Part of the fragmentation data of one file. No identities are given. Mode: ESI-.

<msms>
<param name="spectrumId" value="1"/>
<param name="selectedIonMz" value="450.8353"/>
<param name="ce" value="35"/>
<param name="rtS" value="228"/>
<masses>330.874 352.858 410.931</masses>
<heights>1000 253 34</heights>
</msms>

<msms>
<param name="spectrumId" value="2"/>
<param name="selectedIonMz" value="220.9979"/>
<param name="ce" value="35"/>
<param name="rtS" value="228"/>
<masses>96.969 141.033 142.036 148.969 179.023 190.984</masses>
<heights>927 1000 51 124 33 395</heights>
</msms>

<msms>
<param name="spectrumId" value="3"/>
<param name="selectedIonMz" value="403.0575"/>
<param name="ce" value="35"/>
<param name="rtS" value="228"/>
<masses>283.096 284.100 322.808</masses>
<heights>1000 95 138</heights>
</msms>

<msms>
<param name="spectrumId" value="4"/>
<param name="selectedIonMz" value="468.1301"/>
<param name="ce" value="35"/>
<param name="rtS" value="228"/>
<masses>209.892 232.874 247.838 248.846 270.828 306.076 325.903 328.803 348.069 349.073 367.788 368.790 369.783 370.161 370.795 371.164 387.756 388.062 393.834 423.964 448.013 450.744</masses>
<heights>94 45 159 36 58 96 432 60 475 67 108 262 385 431 1000 37 85 95 40 178 104 62</heights>
</msms>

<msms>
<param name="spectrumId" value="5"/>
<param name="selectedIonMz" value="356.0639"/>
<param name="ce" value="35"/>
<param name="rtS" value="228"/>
<masses>193.054 236.890 237.077 238.918 251.928 258.087 258.874 259.091 267.960 276.868 283.864 311.954 312.987 313.019 338.051</masses>
<heights>33 41 87 47 97 1000 92 90 64 34 124 117 46 33 42</heights>
</msms>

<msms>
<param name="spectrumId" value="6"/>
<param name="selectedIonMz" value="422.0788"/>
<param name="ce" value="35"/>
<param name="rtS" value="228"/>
<masses>315.981 324.101 325.105 343.944 358.972 359.973 360.801 360.971 376.797 377.935 378.045 379.026 380.946</masses>
<heights>34 397 49 37 64 483 83 278 1000 143 43 68 30</heights>
</msms>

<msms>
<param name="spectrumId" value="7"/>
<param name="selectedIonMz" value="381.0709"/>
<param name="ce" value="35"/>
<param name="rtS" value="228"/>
<masses>196.042 228.970 251.944 260.896 272.963 283.093 284.097 292.938 300.150 336.931 363.065 364.034</masses>
<heights>131 82 37 319 38 1000 91 137 95 63 151 62</heights>
</msms>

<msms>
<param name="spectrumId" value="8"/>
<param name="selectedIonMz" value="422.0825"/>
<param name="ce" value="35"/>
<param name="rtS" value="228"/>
<masses>273.020 324.105 325.108 346.089 350.104 358.976 359.978 360.805 360.974 376.801 378.049 404.032</masses>
<heights>35 540 67 35 57 64 441 93 151 1000 79 59</heights>
</msms>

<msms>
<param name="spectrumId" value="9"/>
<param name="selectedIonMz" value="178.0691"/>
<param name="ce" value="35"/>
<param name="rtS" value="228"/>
<masses>134.100</masses>
<heights>1000</heights>
</msms>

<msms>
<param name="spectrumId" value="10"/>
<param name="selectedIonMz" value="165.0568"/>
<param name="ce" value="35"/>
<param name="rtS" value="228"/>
<masses>96.968 101.033 108.029 122.046 126.042 136.052 137.055 147.058 147.079 150.031</masses>
<heights>534 46 1000 95 281 349 37 82 89 127</heights>
</msms>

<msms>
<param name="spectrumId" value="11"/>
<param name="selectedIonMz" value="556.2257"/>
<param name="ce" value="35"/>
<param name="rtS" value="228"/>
<masses>202.072 353.145 354.148 392.156 393.159 514.214</masses>
<heights>165 1000 102 360 39 45</heights>
</msms>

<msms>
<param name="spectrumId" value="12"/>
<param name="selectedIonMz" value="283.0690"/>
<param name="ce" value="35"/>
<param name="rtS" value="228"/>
<masses>150.969</masses>
<heights>1000</heights>
</msms>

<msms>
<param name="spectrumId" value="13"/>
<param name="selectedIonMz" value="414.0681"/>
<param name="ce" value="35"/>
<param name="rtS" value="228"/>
<masses>148.909 176.904 218.915 264.920 264.994 265.923 324.072 325.075 346.054 347.057 367.962</masses>
<heights>141 122 60 493 78 39 1000 126 681 100 126</heights>
</msms>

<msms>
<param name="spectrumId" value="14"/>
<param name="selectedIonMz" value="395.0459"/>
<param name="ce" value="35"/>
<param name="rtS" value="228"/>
<masses>283.068 305.050 306.053</masses>
<heights>353 1000 81</heights>
</msms>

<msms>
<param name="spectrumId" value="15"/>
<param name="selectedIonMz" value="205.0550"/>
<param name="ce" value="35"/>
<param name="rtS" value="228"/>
<masses>87.016 98.033 111.019 125.036 126.039 143.048 161.865 173.025 176.914 187.042</masses>
<heights>55 51 708 1000 50 71 34 149 48 153</heights>
</msms>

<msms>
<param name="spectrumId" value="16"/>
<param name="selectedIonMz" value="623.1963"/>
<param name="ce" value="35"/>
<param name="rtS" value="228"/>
<masses>326.088 327.092 352.823 503.703 524.976 525.684 537.003 568.237 579.018</masses>
<heights>1000 93 520 46 94 139 259 88 61</heights>
</msms>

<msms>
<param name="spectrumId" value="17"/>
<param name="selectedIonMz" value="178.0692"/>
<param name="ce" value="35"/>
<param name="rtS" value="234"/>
<masses>134.045</masses>
<heights>1000</heights>
</msms>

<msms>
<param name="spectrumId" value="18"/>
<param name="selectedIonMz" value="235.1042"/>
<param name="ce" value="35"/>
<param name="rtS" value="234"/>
<masses>71.019 75.014 85.036 95.021 96.968 98.963 113.034 129.030 145.943 152.930 154.926 155.878 157.028 162.907 163.902 173.097 175.076 178.066 191.920 217.091 217.127 218.094</masses>
<heights>37 290 362 92 231 57 424 187 131 344 311 88 254 121 174 97 97 47 60 1000 287 70</heights>
</msms>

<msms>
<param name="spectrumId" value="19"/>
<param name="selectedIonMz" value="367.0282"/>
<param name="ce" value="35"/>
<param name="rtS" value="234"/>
<masses>246.007 246.097 269.060 287.831</masses>
<heights>48 32 272 1000</heights>
</msms>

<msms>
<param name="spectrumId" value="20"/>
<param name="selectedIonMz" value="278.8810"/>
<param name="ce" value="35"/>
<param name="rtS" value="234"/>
<masses>232.857</masses>
<heights>1000</heights>
</msms>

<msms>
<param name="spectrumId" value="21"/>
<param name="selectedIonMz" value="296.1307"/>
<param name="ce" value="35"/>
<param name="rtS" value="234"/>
<masses>163.982</masses>
<heights>1000</heights>
</msms>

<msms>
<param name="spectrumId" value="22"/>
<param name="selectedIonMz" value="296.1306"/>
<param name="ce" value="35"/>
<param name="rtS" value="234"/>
<masses>164.020</masses>
<heights>1000</heights>
</msms>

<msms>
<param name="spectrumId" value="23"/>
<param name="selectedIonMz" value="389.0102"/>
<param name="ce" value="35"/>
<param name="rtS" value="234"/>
<masses>182.028 205.974 225.051 232.874 236.999 238.995 247.839 269.060 287.831 291.042 298.093 301.978 302.965 302.983 303.011 305.033 308.799 327.824 331.049 371.005 371.102</masses>
<heights>197 446 263 40 64 62 984 113 65 75 92 1000 33 70 45 73 53 79 49 34 31</heights>
</msms>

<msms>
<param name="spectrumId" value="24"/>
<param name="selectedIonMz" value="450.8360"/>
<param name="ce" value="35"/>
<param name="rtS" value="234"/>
<masses>330.830 352.795</masses>
<heights>1000 294</heights>
</msms>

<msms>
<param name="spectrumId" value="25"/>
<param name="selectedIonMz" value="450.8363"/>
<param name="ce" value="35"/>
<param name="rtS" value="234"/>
<masses>330.799 352.829</masses>
<heights>1000 272</heights>
</msms>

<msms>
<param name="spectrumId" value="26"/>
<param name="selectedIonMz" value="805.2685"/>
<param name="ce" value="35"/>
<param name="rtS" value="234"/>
<masses>725.309 726.312</masses>
<heights>1000 206</heights>
</msms>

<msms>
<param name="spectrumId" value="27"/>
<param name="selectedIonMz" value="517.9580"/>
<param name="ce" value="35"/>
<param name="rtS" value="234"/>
<masses>419.914 420.879</masses>
<heights>1000 453</heights>
</msms>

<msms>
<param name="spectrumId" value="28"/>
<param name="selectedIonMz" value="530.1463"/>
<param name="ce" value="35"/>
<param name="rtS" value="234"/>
<masses>414.117 432.112 433.033</masses>
<heights>37 1000 201</heights>
</msms>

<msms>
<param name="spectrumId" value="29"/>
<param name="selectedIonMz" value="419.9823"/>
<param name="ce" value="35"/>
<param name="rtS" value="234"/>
<masses>332.940 333.948</masses>
<heights>1000 319</heights>
</msms>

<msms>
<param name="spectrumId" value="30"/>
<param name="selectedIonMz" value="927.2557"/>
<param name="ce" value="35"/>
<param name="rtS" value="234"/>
<masses>829.283 830.286</masses>
<heights>1000 239</heights>
</msms>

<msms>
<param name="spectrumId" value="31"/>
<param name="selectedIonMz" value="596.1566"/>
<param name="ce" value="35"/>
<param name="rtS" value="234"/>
<masses>182.028 269.060 270.828 326.088 327.091 371.852 419.939 420.884 422.978 432.973 445.853 476.966 509.016 509.783 510.010</masses>
<heights>123 276 83 1000 98 49 37 177 31 38 78 67 61 86 69</heights>
</msms>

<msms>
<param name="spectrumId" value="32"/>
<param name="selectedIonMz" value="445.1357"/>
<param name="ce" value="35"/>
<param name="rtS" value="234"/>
<masses>175.043 182.047 183.051 269.087 270.091 325.042 347.834 358.095 359.099</masses>
<heights>46 719 47 1000 77 61 50 234 36</heights>
</msms>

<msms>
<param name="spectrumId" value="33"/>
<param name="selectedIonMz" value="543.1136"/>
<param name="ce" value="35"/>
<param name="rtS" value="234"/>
<masses>273.020 424.090 445.135 446.074 446.138 462.753</masses>
<heights>42 269 1000 183 159 65</heights>
</msms>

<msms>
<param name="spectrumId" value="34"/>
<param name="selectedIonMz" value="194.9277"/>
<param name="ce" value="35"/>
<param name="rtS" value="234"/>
<masses>96.960</masses>
<heights>1000</heights>
</msms>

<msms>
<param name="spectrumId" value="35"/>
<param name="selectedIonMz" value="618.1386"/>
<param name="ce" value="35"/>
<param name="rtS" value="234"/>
<masses>182.027 269.060 291.042 326.088 327.091 348.070 349.073 467.834 532.047</masses>
<heights>33 57 74 520 45 1000 100 144 101</heights>
</msms>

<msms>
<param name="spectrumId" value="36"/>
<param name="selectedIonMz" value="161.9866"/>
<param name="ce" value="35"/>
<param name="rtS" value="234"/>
<masses>82.030 98.024 101.965</masses>
<heights>1000 31 30</heights>
</msms>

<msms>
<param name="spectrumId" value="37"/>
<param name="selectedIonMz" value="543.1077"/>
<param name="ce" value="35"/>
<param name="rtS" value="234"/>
<masses>216.926 253.066 271.078 422.751 424.084 444.119 445.129 446.068 446.132 462.747 463.741 482.039</masses>
<heights>36 40 31 50 1000 33 669 658 93 116 31 40</heights>
</msms>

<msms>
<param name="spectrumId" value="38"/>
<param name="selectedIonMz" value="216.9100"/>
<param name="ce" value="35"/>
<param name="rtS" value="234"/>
<masses>96.901</masses>
<heights>1000</heights>
</msms>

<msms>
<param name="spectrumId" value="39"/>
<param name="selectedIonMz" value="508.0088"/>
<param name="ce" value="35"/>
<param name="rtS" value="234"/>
<masses>387.775 462.002 463.005</masses>
<heights>44 1000 126</heights>
</msms>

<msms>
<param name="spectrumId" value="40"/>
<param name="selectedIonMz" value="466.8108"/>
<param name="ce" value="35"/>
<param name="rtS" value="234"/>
<masses>367.824 368.832 369.834 380.080</masses>
<heights>60 1000 39 37</heights>
</msms>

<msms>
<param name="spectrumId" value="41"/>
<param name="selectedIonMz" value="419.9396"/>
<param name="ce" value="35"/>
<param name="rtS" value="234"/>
<masses>332.907 333.912</masses>
<heights>1000 141</heights>
</msms>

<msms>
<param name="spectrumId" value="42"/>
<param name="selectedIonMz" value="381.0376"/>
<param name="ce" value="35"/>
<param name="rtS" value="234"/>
<masses>182.028 183.031 198.001 204.010 248.010 269.060 291.042 292.045 294.005 309.039 320.021 362.031</masses>
<heights>231 33 59 57 40 37 1000 93 220 33 36 31</heights>
</msms>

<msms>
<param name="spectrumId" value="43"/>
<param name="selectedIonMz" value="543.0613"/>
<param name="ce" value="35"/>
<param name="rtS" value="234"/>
<masses>253.046 271.056 272.992 424.048 444.082 445.091 446.030 446.093 462.708 481.998</masses>
<heights>43 37 44 957 39 1000 631 132 71 44</heights>
</msms>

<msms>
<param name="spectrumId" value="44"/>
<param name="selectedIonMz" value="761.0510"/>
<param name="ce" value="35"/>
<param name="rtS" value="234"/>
<masses>216.933 314.910 490.791 662.675 662.911 663.004 663.072 663.906 664.007 664.075</masses>
<heights>115 121 53 100 431 36 1000 57 145 110</heights>
</msms>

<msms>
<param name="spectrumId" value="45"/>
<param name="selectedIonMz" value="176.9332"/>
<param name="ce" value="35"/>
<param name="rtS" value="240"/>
<masses>96.968 115.013 116.017 129.030 134.073</masses>
<heights>446 58 99 83 1000</heights>
</msms>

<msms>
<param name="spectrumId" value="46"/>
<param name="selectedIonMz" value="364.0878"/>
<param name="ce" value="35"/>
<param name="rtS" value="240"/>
<masses>274.055 296.099 297.103 318.082 319.085</masses>
<heights>31 1000 111 424 39</heights>
</msms>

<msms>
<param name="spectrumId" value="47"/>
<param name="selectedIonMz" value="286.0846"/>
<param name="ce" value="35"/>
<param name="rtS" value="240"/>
<masses>85.037 95.022 96.968 100.049 110.034 113.034 114.037 175.041 188.020 193.053 196.994 206.065 207.070 211.011 215.007 218.906 241.142 268.858</masses>
<heights>138 149 37 44 141 1000 37 353 410 80 51 69 32 55 45 46 35 48</heights>
</msms>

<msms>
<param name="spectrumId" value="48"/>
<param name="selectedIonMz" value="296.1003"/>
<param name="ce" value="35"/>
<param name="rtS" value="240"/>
<masses>164.029</masses>
<heights>1000</heights>
</msms>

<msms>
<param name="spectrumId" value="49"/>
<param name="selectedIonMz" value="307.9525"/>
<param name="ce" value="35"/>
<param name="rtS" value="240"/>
<masses>187.988</masses>
<heights>1000</heights>
</msms>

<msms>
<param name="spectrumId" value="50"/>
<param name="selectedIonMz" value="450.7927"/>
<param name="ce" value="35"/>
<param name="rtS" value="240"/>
<masses>330.808 352.843</masses>
<heights>1000 282</heights>
</msms>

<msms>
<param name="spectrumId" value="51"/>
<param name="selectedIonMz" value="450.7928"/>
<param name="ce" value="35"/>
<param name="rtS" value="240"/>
<masses>330.785 352.779</masses>
<heights>1000 257</heights>
</msms>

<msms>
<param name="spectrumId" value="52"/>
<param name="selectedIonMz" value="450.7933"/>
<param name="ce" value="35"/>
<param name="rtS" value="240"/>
<masses>330.823 352.814</masses>
<heights>1000 300</heights>
</msms>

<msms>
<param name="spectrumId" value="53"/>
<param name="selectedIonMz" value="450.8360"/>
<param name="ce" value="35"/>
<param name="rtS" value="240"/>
<masses>330.821 352.794</masses>
<heights>1000 295</heights>
</msms>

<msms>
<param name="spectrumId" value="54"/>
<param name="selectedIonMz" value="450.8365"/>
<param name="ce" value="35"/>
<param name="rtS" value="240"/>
<masses>330.813 352.760</masses>
<heights>1000 270</heights>
</msms>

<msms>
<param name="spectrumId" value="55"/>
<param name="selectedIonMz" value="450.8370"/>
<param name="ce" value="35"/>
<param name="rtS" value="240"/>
<masses>330.770 352.811</masses>
<heights>1000 253</heights>
</msms>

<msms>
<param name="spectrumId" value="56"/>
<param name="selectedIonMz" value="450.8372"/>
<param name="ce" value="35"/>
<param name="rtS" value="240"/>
<masses>330.837 352.781</masses>
<heights>1000 274</heights>
</msms>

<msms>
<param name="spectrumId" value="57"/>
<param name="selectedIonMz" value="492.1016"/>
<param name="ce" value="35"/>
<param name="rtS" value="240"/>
<masses>175.025 216.909 247.839 270.829 325.903 327.796 371.861 372.781 392.776 393.775 394.135 394.774 395.138 411.847 412.010 412.734 412.762 413.012 446.979</masses>
<heights>68 31 38 33 35 44 46 46 39 48 1000 281 110 143 207 52 33 58 45</heights>
</msms>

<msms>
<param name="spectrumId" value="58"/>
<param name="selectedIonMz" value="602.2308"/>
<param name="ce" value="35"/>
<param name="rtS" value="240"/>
<masses>556.224 557.226</masses>
<heights>1000 169</heights>
</msms>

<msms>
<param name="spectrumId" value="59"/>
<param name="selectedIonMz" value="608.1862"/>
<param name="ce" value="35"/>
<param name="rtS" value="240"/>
<masses>326.088 327.091 444.084 488.737 509.719 509.991 510.722 510.844 510.934 511.116 559.202</masses>
<heights>419 48 98 51 924 172 1000 39 83 82 36</heights>
</msms>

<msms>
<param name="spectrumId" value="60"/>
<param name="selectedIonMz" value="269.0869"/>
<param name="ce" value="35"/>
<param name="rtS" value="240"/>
<masses>182.045 183.049</masses>
<heights>1000 76</heights>
</msms>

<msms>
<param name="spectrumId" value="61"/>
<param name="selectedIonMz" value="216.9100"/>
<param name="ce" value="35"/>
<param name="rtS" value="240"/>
<masses>96.928</masses>
<heights>1000</heights>
</msms>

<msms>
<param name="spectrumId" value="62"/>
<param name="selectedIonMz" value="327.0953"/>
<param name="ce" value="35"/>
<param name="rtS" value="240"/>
<masses>134.047 149.046 150.050 247.838 281.089 282.092</masses>
<heights>40 1000 53 62 797 58</heights>
</msms>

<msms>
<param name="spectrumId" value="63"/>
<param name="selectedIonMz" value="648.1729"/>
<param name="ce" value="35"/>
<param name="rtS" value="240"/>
<masses>182.028 269.060 296.060 340.049 378.104 427.081 498.004 527.680 550.117 550.674 561.139 562.034 562.141 567.672</masses>
<heights>154 709 60 51 166 110 70 33 90 85 287 1000 45 55</heights>
</msms>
